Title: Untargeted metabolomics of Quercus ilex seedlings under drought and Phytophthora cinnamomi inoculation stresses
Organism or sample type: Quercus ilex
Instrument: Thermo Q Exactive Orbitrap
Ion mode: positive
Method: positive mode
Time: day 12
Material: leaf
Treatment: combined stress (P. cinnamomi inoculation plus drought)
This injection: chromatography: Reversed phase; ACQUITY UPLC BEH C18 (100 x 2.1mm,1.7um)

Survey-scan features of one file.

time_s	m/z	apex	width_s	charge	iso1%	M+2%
338	293.147	9.6e5	3	-	-	-
338	669.250	8.1e5	3	-	-	-
338	333.094	8.0e5	3	-	-	-
339	563.209	6.4e6	5	1	29	-
339	153.091	5.3e6	4	-	-	-
339	437.142	4.4e6	7	1	22	-
339	133.101	3.7e6	7	1	11	-
339	127.075	2.6e6	4	-	-	-
339	387.201	2.3e6	4	-	-	-
339	161.059	1.9e6	6	-	-	-
339	165.091	1.8e6	5	-	-	-
339	413.178	1.8e6	4	-	-	-
339	111.080	1.7e6	4	-	-	-
339	631.234	1.7e6	3	-	-	-
339	437.123	1.6e6	5	-	-	-
339	83.085	1.5e6	71	-	-	-
339	653.216	1.4e6	4	-	-	-
339	113.059	1.1e6	6	-	-	-
339	541.225	1.1e6	4	-	-	-
339	173.132	8.0e5	3	-	-	-
340	405.314	3.2e6	3	2	47	-
340	416.305	2.8e6	3	-	-	-
340	558.254	2.5e6	4	1	28	-
340	331.153	2.1e6	6	1	26	-
340	613.225	1.9e6	4	1	38	-
340	362.770	1.8e6	2	-	-	-
340	377.159	1.7e6	6	-	-	-
340	239.091	1.6e6	3	-	-	-
340	495.113	1.6e6	4	-	-	-
340	459.126	1.2e6	3	-	-	-
340	279.084	1.2e6	3	-	-	-
340	619.256	1.1e6	8	1	30	-
340	197.081	1.0e6	5	-	-	-
340	317.102	9.9e5	12	-	-	-
341	109.101	7.6e6	4	-	-	-
341	191.104	5.2e6	4	-	-	-
341	109.065	3.5e6	4	-	-	-
341	555.264	2.9e6	3	1	32	-
341	572.291	1.5e6	3	-	-	-
341	625.225	1.1e6	4	1	35	-
341	297.109	9.4e5	3	-	-	-
341	209.081	5.9e6	11	1	13	-
341	488.189	1.5e6	4	1	37	-
341	191.070	8.6e5	7	-	-	-
342	121.101	5.7e6	7	1	10	-
342	265.107	5.3e6	3	-	-	-
342	429.173	4.5e6	4	1	24	-
342	609.230	3.9e6	6	-	-	-
342	364.196	3.9e6	3	1	16	-
342	428.212	2.8e6	3	1	22	-
342	303.122	2.8e6	4	-	-	-
342	333.133	2.8e6	6	-	-	-
342	114.091	2.4e6	3	-	-	-
342	335.133	2.3e6	4	-	-	-
342	181.122	2.2e6	7	-	-	-
342	205.086	2.1e6	4	-	-	-
342	288.228	2.0e6	3	-	-	-
342	145.086	1.9e6	4	-	-	-
342	424.217	1.7e6	3	-	-	-
342	411.186	1.3e6	3	-	-	-
342	330.109	1.3e6	3	-	-	-
342	389.180	1.2e6	4	-	-	-
342	393.175	1.1e6	3	-	-	-
342	315.122	8.3e5	4	-	-	-
343	482.259	5.2e6	4	1	22	-
343	153.127	4.9e6	4	-	-	-
343	469.181	4.4e6	3	1	23	-
343	491.163	3.4e6	3	-	-	-
343	447.222	2.2e6	7	1	27	-
343	252.093	9.9e5	4	-	-	-
343	486.207	9.4e5	5	-	-	-
343	345.169	8.3e5	9	-	-	-
344	209.114	7.0e6	3	-	-	-
344	345.133	4.8e6	5	1	21	-
344	595.214	3.5e6	4	1	33	-
344	465.232	2.8e6	5	1	24	-
344	451.157	1.5e6	5	-	-	-
344	505.225	9.9e5	6	-	-	-
344	187.133	9.0e5	5	-	-	-
345	477.193	8.2e6	3	1	20	-
345	375.143	5.7e6	4	1	20	-
345	175.075	4.7e6	4	-	-	-
345	103.054	4.5e6	4	-	-	-
345	461.177	4.4e6	3	-	-	-
345	147.044	3.7e6	4	-	-	-
345	371.148	3.2e6	5	1	25	-
345	211.096	3.1e6	7	1	11	-
345	569.279	2.7e6	4	1	25	-
345	631.128	2.3e6	3	-	-	-
345	556.275	2.2e6	3	-	-	-
345	439.174	1.9e6	4	-	-	-
345	329.138	1.8e6	4	-	-	-
345	510.233	1.8e6	4	1	30	-
345	275.085	1.5e6	4	-	-	-
345	549.172	1.5e6	3	-	-	-
345	284.091	1.5e6	4	-	-	-
345	291.098	1.4e6	4	-	-	-
345	251.075	1.4e6	4	-	-	-
345	295.599	1.3e6	4	-	-	-
345	413.159	1.2e6	4	-	-	-
345	463.196	1.1e6	4	-	-	-
345	341.138	1.1e6	5	-	-	-
345	217.086	1.0e6	6	-	-	-
345	299.127	9.7e5	3	-	-	-
345	635.252	9.6e5	3	-	-	-
345	591.183	9.3e5	3	-	-	-
345	636.430	8.5e5	3	-	-	-
345	417.282	8.3e5	11	-	-	-
346	591.261	7.4e6	4	1	25	-
346	353.157	1.9e6	4	-	-	-
346	445.183	1.4e6	3	-	-	-
346	595.170	8.9e5	3	-	-	-
346	289.164	8.8e5	5	-	-	-
346	433.206	7.4e6	4	1	24	-
346	360.255	7.4e6	3	2	47	-
346	435.092	7.2e6	4	1	25	-
346	697.521	6.9e6	3	1	41	-
346	415.196	6.3e6	4	1	17	-
346	397.185	3.3e6	4	1	23	-
346	623.100	2.4e6	3	-	-	-
346	303.049	1.9e6	3	-	-	-
346	270.206	1.7e6	5	-	-	-
346	253.143	1.5e6	5	-	-	-
346	566.244	1.3e6	7	-	-	-
346	657.251	1.2e6	5	-	-	-
346	457.073	1.2e6	3	-	-	-
346	379.174	1.1e6	4	-	-	-
346	271.154	8.3e5	5	-	-	-
346	267.087	8.1e5	7	-	-	-
347	385.146	8.0e5	4	-	-	-
348	491.173	2.1e6	7	-	-	-
348	431.167	2.1e6	3	-	-	-
348	391.175	1.7e6	5	1	22	-
348	207.101	1.6e6	4	-	-	-
348	613.225	1.6e6	4	1	41	-
348	163.111	1.4e6	5	-	-	-
348	389.159	1.4e6	8	1	26	-
348	361.164	1.3e6	6	-	-	-
348	407.169	1.0e6	7	-	-	-
348	503.152	9.0e5	3	-	-	-
349	209.114	5.8e6	4	-	-	-
349	355.172	3.8e6	6	1	17	-
349	621.272	1.5e6	4	1	25	-
349	577.225	1.4e6	3	-	-	-
349	191.104	1.4e6	5	-	-	-
349	183.065	9.8e5	6	-	-	-
349	181.086	9.6e5	11	-	-	-
349	272.222	8.7e5	7	-	-	-
350	429.172	4.0e6	3	-	-	-
350	503.209	3.0e6	7	1	21	-
350	109.065	2.1e6	5	-	-	-
350	555.204	1.5e6	3	-	-	-
350	424.217	1.3e6	3	-	-	-
350	389.180	1.2e6	5	-	-	-
350	561.157	9.0e5	3	-	-	-
350	401.287	3.5e6	4	1	21	-
350	489.230	3.2e6	5	1	21	-
350	137.132	2.7e6	4	-	-	-
350	127.112	1.1e6	7	-	-	-
350	155.143	1.1e6	4	-	-	-
351	409.183	2.7e6	4	1	18	-
351	449.177	2.5e6	3	-	-	-
351	321.130	2.0e6	4	-	-	-
351	427.157	1.5e6	3	-	-	-
351	451.217	8.5e5	7	-	-	-
351	265.141	8.3e5	3	-	-	-
351	484.275	8.0e5	6	-	-	-
352	579.219	6.9e6	4	1	34	-
352	447.147	5.7e6	3	-	-	-
352	415.196	5.3e6	4	1	22	-
352	443.167	4.4e6	2	-	-	-
352	267.122	2.9e6	6	-	-	-
352	397.185	2.7e6	4	-	-	-
352	245.085	2.6e6	4	2	24	-
352	413.178	2.1e6	3	-	-	-
352	442.191	1.9e6	3	-	-	-
352	145.086	1.9e6	4	-	-	-
352	435.164	1.8e6	3	-	-	-
352	547.235	1.7e6	5	-	-	-
352	263.125	1.4e6	3	-	-	-
352	241.143	1.4e6	3	-	-	-
352	437.122	1.4e6	3	-	-	-
352	375.143	1.3e6	4	-	-	-
352	273.167	1.2e6	9	-	-	-
352	379.174	1.0e6	5	-	-	-
352	299.149	8.6e5	5	-	-	-
353	133.101	5.2e6	5	1	11	-
353	163.133	3.8e6	3	-	-	-
353	406.243	3.5e6	3	-	-	-
353	471.183	3.1e6	4	1	22	-
353	173.132	2.5e6	4	-	-	-
353	525.230	2.1e6	4	-	-	-
353	238.141	1.5e6	3	-	-	-
353	492.207	1.3e6	3	-	-	-
353	147.117	1.1e6	5	-	-	-
353	493.167	9.1e5	3	-	-	-
353	449.201	8.6e5	4	-	-	-
353	389.216	8.1e5	6	-	-	-
354	216.159	5.3e6	3	-	-	-
354	449.107	2.3e6	3	-	-	-
